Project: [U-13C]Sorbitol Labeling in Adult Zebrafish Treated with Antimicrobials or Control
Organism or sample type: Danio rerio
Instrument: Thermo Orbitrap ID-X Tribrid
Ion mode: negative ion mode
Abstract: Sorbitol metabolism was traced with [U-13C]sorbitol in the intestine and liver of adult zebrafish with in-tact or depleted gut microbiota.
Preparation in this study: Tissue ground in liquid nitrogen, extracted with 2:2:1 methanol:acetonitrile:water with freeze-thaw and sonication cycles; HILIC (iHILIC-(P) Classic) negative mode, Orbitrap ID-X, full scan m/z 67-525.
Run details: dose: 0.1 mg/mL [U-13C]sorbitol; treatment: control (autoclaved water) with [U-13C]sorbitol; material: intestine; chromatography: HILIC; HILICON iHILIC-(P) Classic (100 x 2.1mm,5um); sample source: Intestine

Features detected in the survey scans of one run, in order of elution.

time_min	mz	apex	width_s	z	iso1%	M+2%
2.16	87.003	8.5e3	10	-	-	-
2.16	330.134	8.2e3	3	-	-	-
2.16	378.195	5.4e3	3	-	-	-
2.17	532.279	5.5e4	8	-	-	-
2.17	531.256	2.5e4	5	-	-	-
2.17	764.522	2.1e4	10	-	-	-
2.17	145.050	2.1e4	14	-	-	-
2.17	135.045	7.0e3	6	-	-	-
2.18	389.291	3.0e4	28	-	-	-
2.18	73.029	2.0e4	3	-	-	-
2.18	742.539	1.1e4	10	-	-	-
2.18	298.156	9.6e3	8	-	-	-
2.18	242.966	9.4e3	5	-	-	-
2.18	94.990	7.3e3	10	-	-	-
2.18	400.143	5.4e3	4	-	-	-
2.18	109.041	5.1e3	6	-	-	-
2.18	301.104	4.3e3	6	-	-	-
2.18	417.322	3.1e4	24	1	28	-
2.18	736.492	2.5e4	10	1	52	-
2.18	352.213	1.3e4	4	-	-	-
2.18	295.191	1.1e4	10	-	-	-
2.18	465.321	9.8e3	6	-	-	-
2.18	340.203	9.5e3	10	-	-	-
2.18	427.197	7.1e3	8	-	-	-
2.18	531.743	7.1e3	3	-	-	-
2.18	114.936	6.0e3	3	-	-	-
2.19	786.507	1.6e4	10	-	-	-
2.19	244.045	1.1e4	18	-	-	-
2.19	739.511	8.7e3	4	-	-	-
2.19	454.284	8.1e3	3	-	-	-
2.19	183.102	7.8e3	12	-	-	-
2.19	309.171	7.0e3	7	-	-	-
2.19	127.040	6.6e3	5	-	-	-
2.19	147.946	6.5e3	8	-	-	-
2.19	161.045	5.0e3	5	-	-	-
2.19	716.522	4.8e3	2	-	-	-
2.20	283.264	8.4e4	28	-	-	-
2.20	265.148	1.7e4	20	-	-	-
2.20	348.149	1.1e4	8	-	-	-
2.20	396.348	1.0e4	8	-	-	-
